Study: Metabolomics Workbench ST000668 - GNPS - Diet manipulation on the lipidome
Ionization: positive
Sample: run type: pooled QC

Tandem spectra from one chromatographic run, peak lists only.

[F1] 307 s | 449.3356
# major, >10%
59.0625 / 149.0233 / 391.2834 / 413.2647 / 436.3416 / 449.3373
# minor, <10%
167.0335 / 279.1594 / 301.1407 / 419.3180

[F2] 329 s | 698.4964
# major, >10%
119.0852 / 366.3715 / 413.3254 / 515.3691 / 533.3824 / 653.4360 / 670.4644 / 698.4938
# minor, <10%
267.2673 / 279.0926 / 349.3445 / 385.2925 / 519.3669

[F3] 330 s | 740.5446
# major, >10%
366.3744 / 413.3236 / 533.3789 / 653.4373 / 670.4650 / 698.4951 / 740.5386
# minor, <10%
88.1134 / 350.3436 / 385.2927 / 515.3633 / 519.3640 / 533.3401 / 651.3381 / 698.3439

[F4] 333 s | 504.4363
# major, >10%
149.0225 / 307.1993 / 360.9936 / 504.4339
# minor, <10%
167.0266 / 167.0317 / 191.0689 / 204.1262 / 209.0762 / 289.1711 / 365.1457 / 407.3420 / 447.2426 / 447.2635 / 447.2934 / 447.3480

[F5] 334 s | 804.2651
# major, >10%
413.2633 / 414.2680 / 504.4363 / 804.2581
# minor, <10%
149.0220 / 371.0987 / 414.2885 / 447.3406

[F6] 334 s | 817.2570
# major, >10%
59.0628 / 504.4359 / 804.2595 / 817.2543
# minor, <10%
413.2661 / 414.2669 / 804.5439

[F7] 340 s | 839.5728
# major, >10%
579.5334 / 822.5458 / 839.5723

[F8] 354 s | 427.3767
# major, >10%
212.2363 / 227.2001 / 412.4149
# minor, <10%
203.1263 / 230.2480 / 412.2861 / 427.3732

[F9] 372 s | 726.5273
# major, >10%
119.0858 / 579.5297 / 681.4678 / 686.1791 / 698.4922 / 726.5250
# minor, <10%
355.0704 / 371.1000 / 413.3244 / 547.3969 / 663.4653 / 698.3566

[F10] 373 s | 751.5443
# major, >10%
556.5034 / 579.5323 / 680.4937 / 681.4681 / 726.5262 / 739.5670
# minor, <10%
698.4941 / 751.5441

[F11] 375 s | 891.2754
# major, >10%
579.5308 / 764.5392 / 786.5197 / 891.2725
# minor, <10%
207.9972

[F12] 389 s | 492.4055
# major, >10%
102.1266 / 149.0232 / 167.0324 / 279.1617 / 350.3397 / 383.3324 / 391.2801 / 436.3326 / 436.3525
# minor, <10%
60.0838

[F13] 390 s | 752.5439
# major, >10%
556.5046 / 680.4958 / 717.5836 / 739.5702
# minor, <10%
579.5337

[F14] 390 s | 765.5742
# major, >10%
579.5339 / 580.5375
# minor, <10%
739.5698

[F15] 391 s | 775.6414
# major, >10%
184.0728 / 579.5337 / 580.5362 / 717.5880 / 764.5399 / 765.5438
# minor, <10%
775.6401

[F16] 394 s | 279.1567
# major, >10%
54.9898 / 56.9654 / 57.0746 / 98.9750 / 116.9861 / 149.0205 / 177.0082 / 195.0190 / 201.0493 / 219.0516
# minor, <10%
88.1129 / 128.0586 / 154.0726 / 159.0347 / 197.0580 / 219.0944

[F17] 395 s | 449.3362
# major, >10%
59.0630 / 149.0227 / 391.2843 / 413.2664
# minor, <10%
167.0339 / 209.0797 / 279.1650 / 301.1407 / 449.3327

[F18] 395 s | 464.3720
# major, >10%
391.2842 / 413.2648 / 449.3337
# minor, <10%
149.0238 / 167.0315 / 209.0790 / 279.1565 / 301.1358

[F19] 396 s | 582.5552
# major, >10%
391.2824 / 413.2652 / 449.3373
# minor, <10%
59.0625 / 209.0807 / 279.1579 / 301.1401 / 413.3098 / 464.3617

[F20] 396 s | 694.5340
# major, >10%
413.2645 / 449.3407 / 579.5336 / 694.5374
# minor, <10%
301.1373 / 391.2831 / 464.3738 / 582.5463

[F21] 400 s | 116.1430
# major, >10%
60.0847 / 74.0974 / 116.1423
# minor, <10%
57.0750

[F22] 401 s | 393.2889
# major, >10%
122.0341 / 149.0215 / 150.0256 / 151.0274 / 167.0366 / 169.0385 / 261.1103 / 261.1289 / 393.2904
# minor, <10%
57.0747 / 71.0860 / 114.1353 / 168.0336 / 281.1665

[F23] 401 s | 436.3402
# major, >10%
149.0228 / 150.0254 / 151.0287 / 167.0333 / 391.2807 / 393.2898 / 436.3431
# minor, <10%
57.0721 / 71.0878 / 168.0361 / 191.0692 / 209.0796 / 261.1161 / 261.1294 / 279.1600 / 393.2128 / 393.3104

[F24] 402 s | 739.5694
# major, >10%
149.0227 / 355.2850 / 391.2828 / 436.3409 / 556.5001 / 680.4959 / 739.5676
# minor, <10%
150.0278 / 151.0286 / 155.1445 / 167.0324 / 209.0805 / 261.1157 / 279.1579 / 327.2509 / 383.3114 / 393.2927 / 544.1382 / 544.3839 / 544.4501

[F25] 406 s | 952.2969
# major, >10%
149.0233 / 391.2830 / 952.2961
# minor, <10%
167.0329 / 191.0695 / 209.0806 / 279.1593

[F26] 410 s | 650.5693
# major, >10%
88.1128 / 383.3304 / 650.5687
# minor, <10%
383.2012

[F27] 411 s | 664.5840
# major, >10%
229.1572 / 247.1698 / 275.1639 / 293.1759 / 311.1841 / 517.4603 / 563.4650 / 580.4888 / 580.5307 / 621.5169
# minor, <10%
102.1279 / 149.0955 / 191.1055 / 230.2464 / 233.1179 / 249.1828 / 257.1536 / 335.2229 / 353.2274 / 580.5762 / 621.3084 / 647.5384

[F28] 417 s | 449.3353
# major, >10%
59.0626 / 149.0227 / 219.0562 / 279.0937 / 279.1568 / 391.2832 / 436.3416 / 449.3367
# minor, <10%
167.0316 / 195.0163 / 195.0523 / 219.0907 / 279.1117

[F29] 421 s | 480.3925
# major, >10%
88.1140 / 89.1158 / 480.3985
# minor, <10%
90.1227

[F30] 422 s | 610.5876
# major, >10%
59.0624 / 264.2674 / 534.5223 / 552.5330 / 610.5856
# minor, <10%
252.2670 / 282.2779 / 516.5130

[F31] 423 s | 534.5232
# major, >10%
264.2670 / 282.2773 / 534.5209
# minor, <10%
252.2682 / 516.5146

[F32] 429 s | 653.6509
# major, >10%
264.2678 / 534.5229 / 552.5331 / 558.5399
# minor, <10%
102.1283 / 252.2675 / 282.2774 / 504.5135 / 516.5128 / 597.5875 / 653.6512

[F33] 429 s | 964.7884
# major, >10%
264.2678 / 413.2661 / 534.5222 / 552.5334 / 574.5154 / 964.7925
# minor, <10%
516.5107 / 558.5414 / 653.6534

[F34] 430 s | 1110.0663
# major, >10%
534.5233 / 558.5421 / 1110.0671
# minor, <10%
264.2679 / 552.5325 / 1104.0576

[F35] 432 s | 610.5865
# major, >10%
59.0629 / 264.2683 / 534.5223 / 610.5861
# minor, <10%
252.2678 / 282.2784 / 516.5112 / 552.5319

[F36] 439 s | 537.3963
# major, >10%
143.0162 / 329.2155 / 515.4096 / 532.4377 / 537.3924
# minor, <10%
161.0254 / 347.2248

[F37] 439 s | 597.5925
# major, >10%
264.2683 / 329.2139 / 515.4119 / 534.5236 / 537.3921 / 552.5320
# minor, <10%
252.2664 / 282.2783 / 516.5121 / 520.4808 / 532.4373 / 573.4639

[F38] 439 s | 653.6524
# major, >10%
264.2689 / 515.4113 / 534.5231 / 537.3934 / 552.5374 / 639.6359
# minor, <10%
102.1297 / 252.2711 / 282.2793 / 329.2135 / 516.5131 / 532.4406 / 548.4744 / 573.4705 / 597.5914 / 653.6481

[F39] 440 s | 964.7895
# major, >10%
574.5153 / 579.5333 / 720.5516
# minor, <10%
964.7908

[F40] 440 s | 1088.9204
# major, >10%
537.3926 / 574.5142 / 579.5327 / 720.5504 / 964.7855 / 1088.9119
# minor, <10%
413.2640

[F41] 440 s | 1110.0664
# major, >10%
534.5231 / 537.3929 / 552.5338 / 558.5427 / 579.5338 / 1088.9225 / 1104.0575 / 1110.0696
# minor, <10%
264.2693 / 516.5124 / 557.5424 / 574.5152 / 720.5504 / 742.5339 / 964.7910

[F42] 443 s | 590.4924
# major, >10%
264.2681 / 282.2783 / 534.5203 / 552.5303 / 590.4877
# minor, <10%
252.2678 / 504.5105 / 516.5118

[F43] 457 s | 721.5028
# major, >10%
580.5370 / 663.4514
# minor, <10%
59.0628 / 495.2647 / 551.3273 / 579.5325 / 607.3903

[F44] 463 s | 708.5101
# major, >10%
495.2641 / 551.3258 / 607.3866 / 663.4501 / 685.4319 / 708.5086

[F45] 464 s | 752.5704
# major, >10%
495.2630 / 551.3242 / 607.3881 / 663.4501 / 685.4319 / 708.5074 / 752.5620
# minor, <10%
88.1123

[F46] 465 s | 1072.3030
# major, >10%
355.0677 / 371.0998 / 764.6033 / 1072.3035
# minor, <10%
184.0729 / 299.0610 / 429.0874 / 445.1177 / 503.1046 / 579.5319 / 1037.2659

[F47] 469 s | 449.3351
# major, >10%
59.0630 / 149.0233 / 167.0331 / 209.0818 / 279.1625 / 391.2841 / 413.2651 / 436.3412 / 449.3398
# minor, <10%
150.0269 / 191.0722 / 301.1384

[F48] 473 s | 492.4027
# major, >10%
102.1281 / 251.0457 / 307.1087 / 363.1707 / 419.2325 / 475.2961 / 492.4034
# minor, <10%
60.0830 / 149.0230

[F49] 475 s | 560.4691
# major, >10%
264.2672 / 282.2783 / 534.5229 / 552.5349 / 560.4681
# minor, <10%
215.0364 / 329.2112 / 552.5762

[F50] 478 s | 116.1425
# major, >10%
58.0670 / 74.0988 / 116.1427
# minor, <10%
57.0756 / 60.0827 / 72.0836

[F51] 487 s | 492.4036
# major, >10%
102.1287 / 149.0231 / 167.0334 / 209.0794 / 279.1571 / 391.2833 / 436.3404 / 492.4076
# minor, <10%
60.0830 / 191.0722 / 251.0467 / 363.1667 / 419.2350
